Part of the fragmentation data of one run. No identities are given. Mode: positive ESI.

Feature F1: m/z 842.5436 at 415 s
162.0524 39
285.2282 6
299.2461 7
509.4534 100
510.4568 37
511.4605 6

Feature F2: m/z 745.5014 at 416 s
194.9823 100
551.5015 17
552.5079 10
573.4854 5
745.5024 11

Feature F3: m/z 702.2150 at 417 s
73.0113 12
167.0321 10
223.0449 38
225.0279 19
266.9835 14
281.0353 14
284.9962 31
285.9972 8
286.9962 9
297.0684 8
299.0497 58
300.0518 16
341.0087 12
355.0597 100
356.0609 44
357.0592 19
359.0181 44
360.0186 20
371.0914 17
372.0910 9
373.0751 10
429.0830 25

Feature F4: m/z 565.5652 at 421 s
281.2810 16
282.2645 100
283.2681 26
299.2916 19
309.3116 15
310.2984 88
311.3033 19
327.3287 18
328.3288 7
565.5687 4

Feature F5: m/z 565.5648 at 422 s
281.2818 16
282.2655 92
283.2697 19
299.2923 23
309.3153 15
310.2982 100
311.3008 20
312.3065 4
327.3255 22
565.5643 6

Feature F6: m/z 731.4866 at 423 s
194.9827 100
537.4811 12
538.4900 7
687.4428 9
731.4858 11

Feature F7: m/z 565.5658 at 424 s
281.2829 14
282.2649 96
283.2684 21
299.2934 23
309.3148 14
310.2986 100
311.3011 22
327.3246 21
328.3295 4

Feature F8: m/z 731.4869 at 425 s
194.9822 100
195.9850 6
537.4876 17
538.4897 8
687.4418 11
731.4870 14

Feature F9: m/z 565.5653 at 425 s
281.2822 15
282.2653 100
283.2693 22
299.2919 16
300.2973 4
309.3140 13
310.2990 93
311.3013 24
327.3249 16
565.5621 5

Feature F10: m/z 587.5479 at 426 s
286.2313 2
558.0154 13
585.4309 2
585.5214 2
587.5467 100

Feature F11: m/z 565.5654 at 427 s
281.2813 16
282.2663 95
283.2700 18
299.2940 14
309.3153 13
310.2985 100
311.3026 21
327.3258 18
328.3298 4

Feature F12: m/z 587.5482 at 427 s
393.9561 1
433.9721 1
455.9841 2
475.9947 2
558.0155 13
559.0152 1
585.4305 3
586.0405 7
587.5471 100

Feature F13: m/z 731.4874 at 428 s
176.9693 4
194.9824 100
239.2187 5
537.4839 16
538.4895 8
559.4694 4
687.4479 9
731.4827 13

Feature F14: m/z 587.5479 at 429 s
413.9706 2
475.9844 3
558.0132 11
585.4329 1
585.5500 1
586.0460 4
587.5480 100

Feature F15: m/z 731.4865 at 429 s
176.9705 7
194.9823 100
195.9872 7
537.4886 21
538.4924 10
559.4644 6
686.4376 7
687.4425 14
731.4865 10

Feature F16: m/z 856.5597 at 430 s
162.0522 36
299.2455 13
523.4688 100
524.4722 38
525.4733 7

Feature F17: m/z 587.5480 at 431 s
181.0615 1
419.1120 1
475.1835 1
475.9870 2
531.2452 1
558.0125 9
559.0095 2
585.0673 1
585.4631 1
586.0468 3
587.5477 100

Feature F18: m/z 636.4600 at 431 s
95.0537 7
97.0705 6
109.0723 9
240.2173 7
255.2070 4
271.2110 5
283.2488 12
299.2475 7
311.2845 6
495.4366 100
496.4410 44
497.4410 4

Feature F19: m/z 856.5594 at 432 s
162.0525 36
299.2456 13
523.4696 100
524.4731 35
525.4766 8

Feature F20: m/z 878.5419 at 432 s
194.9825 37
356.0619 100
357.0662 11
523.4718 6
717.4697 8
878.5403 16

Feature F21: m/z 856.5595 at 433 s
162.0525 38
299.2459 14
523.4693 100
524.4726 36
525.4758 6

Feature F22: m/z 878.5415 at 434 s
194.9821 40
356.0619 100
357.0643 10
523.4691 6
717.4711 10
718.4707 4
878.5405 19

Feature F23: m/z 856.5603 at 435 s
162.0525 37
299.2455 14
523.4695 100
524.4732 37
525.4761 7
856.5582 4

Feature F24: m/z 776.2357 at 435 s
149.0193 9
167.0321 8
223.0455 33
225.0252 14
281.0371 15
284.9966 26
297.0678 8
299.0488 56
300.0517 14
301.0471 8
341.0074 10
355.0604 100
356.0612 41
357.0591 21
359.0193 38
360.0206 14
361.0163 12
371.0925 29
372.0925 11
373.0850 7
429.0825 17
430.0821 10

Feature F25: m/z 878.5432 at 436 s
194.9823 42
356.0620 100
357.0669 10
523.4692 6
717.4709 11
718.4715 4
878.5411 18

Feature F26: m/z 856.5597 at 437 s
162.0524 38
299.2452 14
523.4696 100
524.4729 38
525.4751 7

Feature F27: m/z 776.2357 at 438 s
167.0327 10
223.0461 33
225.0268 13
281.0357 9
284.9970 30
285.9962 8
297.0690 10
299.0497 51
300.0509 15
301.0481 8
341.0091 9
355.0598 100
356.0617 42
357.0575 19
359.0196 45
360.0204 13
361.0173 8
371.0911 26
372.0926 8
429.0828 19
430.0852 8
445.1147 8

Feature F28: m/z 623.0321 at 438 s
125.9639 5
269.9229 4
287.9345 5
289.9304 9
290.9131 4
311.9373 4
331.9434 14
351.9507 9
353.9476 5
373.9571 6
393.9634 27
413.9701 17
415.9654 15
455.9830 19
457.9786 6
475.9893 26
477.9848 38
540.0039 100
541.0051 8
558.0156 32
623.0327 80

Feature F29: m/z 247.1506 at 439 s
83.0275 4
107.0302 9
120.0511 6
124.0590 100
125.0607 5
148.0620 30
154.0481 7
165.0892 10

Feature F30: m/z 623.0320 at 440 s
269.9220 5
289.9305 8
290.9147 4
291.9254 5
311.9356 4
329.9477 5
331.9435 13
333.9393 5
351.9506 9
373.9565 5
393.9631 23
395.9604 5
413.9713 16
415.9659 14
455.9820 20
457.9796 5
475.9900 24
477.9851 42
540.0040 100
541.0063 9
558.0145 33
623.0324 77

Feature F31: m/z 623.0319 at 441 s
269.9218 5
287.9343 5
289.9299 7
290.9141 5
329.9484 5
331.9436 14
351.9500 9
353.9462 6
373.9558 4
393.9629 25
395.9587 4
413.9702 16
415.9653 16
455.9827 20
457.9783 7
475.9893 24
477.9850 38
540.0037 100
541.0060 9
558.0159 32
623.0319 75

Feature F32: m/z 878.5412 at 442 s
194.9820 34
356.0616 100
357.0668 14
523.4669 4
717.4702 8
878.5406 18

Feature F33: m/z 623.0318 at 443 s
269.9225 6
287.9347 5
289.9299 8
290.9142 5
291.9254 4
311.9361 5
331.9428 13
351.9505 8
352.9340 5
353.9471 5
373.9569 5
393.9626 25
413.9699 15
415.9650 15
455.9821 22
457.9774 7
475.9887 24
477.9839 40
540.0037 100
541.0057 10
558.0151 30
623.0317 78

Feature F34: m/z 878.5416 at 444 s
194.9825 30
356.0614 100
357.0620 11
358.0658 5
523.4680 5
717.4705 8
878.5420 19

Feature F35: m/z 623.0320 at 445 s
269.9227 5
287.9352 6
289.9303 11
290.9126 7
291.9246 5
329.9449 5
331.9424 13
351.9503 11
353.9462 5
373.9559 5
393.9624 27
395.9604 5
413.9710 15
415.9659 15
455.9822 22
457.9768 8
475.9893 25
477.9846 40
540.0034 100
541.0051 9
558.0151 36
623.0311 88

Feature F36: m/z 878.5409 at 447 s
194.9822 30
356.0616 100
357.0658 9
523.4753 4
717.4712 9
878.5430 19

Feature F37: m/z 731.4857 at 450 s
111.0876 5
176.9732 5
194.9833 100
195.9862 6
537.4877 24
538.4919 12
539.4878 4
687.4413 7
731.4886 11

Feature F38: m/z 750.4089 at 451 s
194.9840 6
198.9534 6
523.4711 4
693.3525 4
709.3821 100
710.3875 58
711.3822 58
712.3850 16
713.3875 5

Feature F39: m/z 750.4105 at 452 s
198.9520 7
709.3835 100
710.3855 60
711.3801 55
712.3900 23
713.3898 4

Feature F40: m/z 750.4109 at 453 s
709.3820 100
710.3860 55
711.3829 65
712.3856 30
713.3849 6

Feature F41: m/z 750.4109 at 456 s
194.9844 6
198.9534 7
709.3821 100
710.3870 48
711.3828 59
712.3862 21

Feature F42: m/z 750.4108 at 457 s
709.3829 100
710.3848 45
711.3818 57
712.3854 22

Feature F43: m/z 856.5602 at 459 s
162.0525 35
299.0510 5
299.2455 14
301.0469 5
355.0600 10
356.0602 12
357.0593 15
358.0583 8
360.0198 4
361.0186 5
373.0889 5
431.0779 5
523.4689 100
524.4728 37
525.4747 5
856.5504 4

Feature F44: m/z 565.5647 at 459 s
281.2810 10
282.2654 100
283.2668 22
299.2949 15
309.3132 17
310.2982 88
311.3014 28
312.3058 7
327.3276 18
328.3285 6
565.5710 5

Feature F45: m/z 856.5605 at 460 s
162.0524 33
223.0464 7
299.0526 4
299.2469 16
300.0477 5
301.0468 8
355.0602 11
356.0611 13
357.0591 16
358.0583 6
359.0192 5
359.0483 4
361.0186 7
373.0897 4
431.0831 4
523.4687 100
524.4722 38
525.4773 8
856.5509 4

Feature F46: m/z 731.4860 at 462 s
194.9816 100
537.4821 15
538.4943 8
687.4389 4
731.4842 12

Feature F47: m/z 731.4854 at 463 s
194.9825 100
537.4841 20
538.4900 9
731.4822 13

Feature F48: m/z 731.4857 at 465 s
124.0595 7
194.9817 100
195.9831 5
537.4825 21
538.4882 5
731.4846 11

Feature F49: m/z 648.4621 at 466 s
91.0236 3
133.0754 3
147.0919 26
161.1094 5
189.1453 9
235.0398 6
236.0352 3
291.1006 32
329.1556 5
347.1653 62
348.1681 5
385.2209 8
386.2282 3
403.2303 8
441.2862 52
442.2901 17
591.3934 10
592.4073 4
608.4199 3
645.5478 3
648.4619 100

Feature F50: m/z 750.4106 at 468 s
124.0596 6
709.3824 100
710.3855 53
711.3830 61
712.3851 22
713.3846 6

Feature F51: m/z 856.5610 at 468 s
162.0523 31
299.2447 17
523.4691 100
524.4725 48
525.4752 10
856.5527 5

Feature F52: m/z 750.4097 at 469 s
709.3827 100
710.3849 64
711.3826 63
712.3839 23

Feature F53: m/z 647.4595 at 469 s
147.0907 7
189.1435 4
291.1025 8
292.1045 2
347.1671 16
348.1725 4
349.1801 1
367.1444 2
385.2215 4
386.2239 1
403.2368 2
423.2008 1
441.2868 20
442.2913 7
443.2989 1
535.3246 1
585.5181 1
591.3886 3
592.3978 2
608.4194 3
609.4184 2
647.4598 100

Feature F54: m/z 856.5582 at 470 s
162.0520 38
163.0545 8
299.2452 14
523.4688 100
524.4732 41
525.4700 11
856.5667 5

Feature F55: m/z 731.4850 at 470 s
109.0716 4
194.9822 100
537.4778 19
538.4865 10
687.4572 6
731.4871 14

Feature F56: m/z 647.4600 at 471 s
147.0917 9
148.0969 2
161.1084 2
189.1420 4
235.0350 4
291.1016 9
292.1059 2
347.1674 24
348.1717 4
385.2185 2
386.2250 1
403.2306 5
404.2375 1
423.2027 1
441.2857 26
442.2888 6
479.2697 2
591.3943 3
592.3915 2
608.4189 3
609.4302 2
647.4608 100

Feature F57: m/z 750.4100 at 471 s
709.3825 100
710.3856 53
711.3826 58
712.3860 20

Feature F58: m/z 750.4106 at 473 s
709.3817 100
710.3856 48
711.3818 55
712.3840 21

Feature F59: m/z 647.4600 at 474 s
147.0917 6
189.1428 3
235.0341 2
291.1025 10
329.1585 1
347.1662 17
348.1730 5
385.2195 4
403.2321 3
423.2068 1
441.2870 20
442.2903 8
443.2973 1
474.3057 1
479.2715 1
591.3981 3
592.3940 2
608.4236 6
609.4195 1
645.3943 1
645.5595 2
647.4598 100

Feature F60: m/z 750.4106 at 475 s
709.3828 100
710.3853 49
711.3822 51
712.3857 19

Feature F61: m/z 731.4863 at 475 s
194.9820 100
537.4877 18
538.5010 7
731.4829 14

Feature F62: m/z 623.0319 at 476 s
125.9640 4
269.9238 5
287.9326 4
289.9309 7
331.9434 13
333.9392 4
351.9497 8
353.9463 6
373.9561 6
393.9642 26
395.9583 4
413.9707 17
415.9651 14
455.9825 19
457.9797 7
475.9895 23
477.9851 41
478.9838 4
540.0043 100
541.0062 9
558.0142 38
623.0317 90

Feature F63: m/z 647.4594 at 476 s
147.0914 9
148.0940 1
189.1428 4
235.0354 3
291.0995 7
292.1025 2
347.1666 21
348.1686 2
385.2242 2
403.2329 4
404.2301 1
423.1987 1
441.2863 17
442.2883 5
459.2912 1
479.2616 1
591.3973 2
592.3985 2
608.4164 5
609.4238 2
645.5505 2
647.4597 100

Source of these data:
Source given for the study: Skin microbe isolates
Instrument: impact HD
Setting: human skin isolate
Medium: TSB
Extract: SPE HLB, 100% MeOH elution
Material: culture extract of skin isolate
Dataset: Human Skin Microbiome Isolates
MassIVE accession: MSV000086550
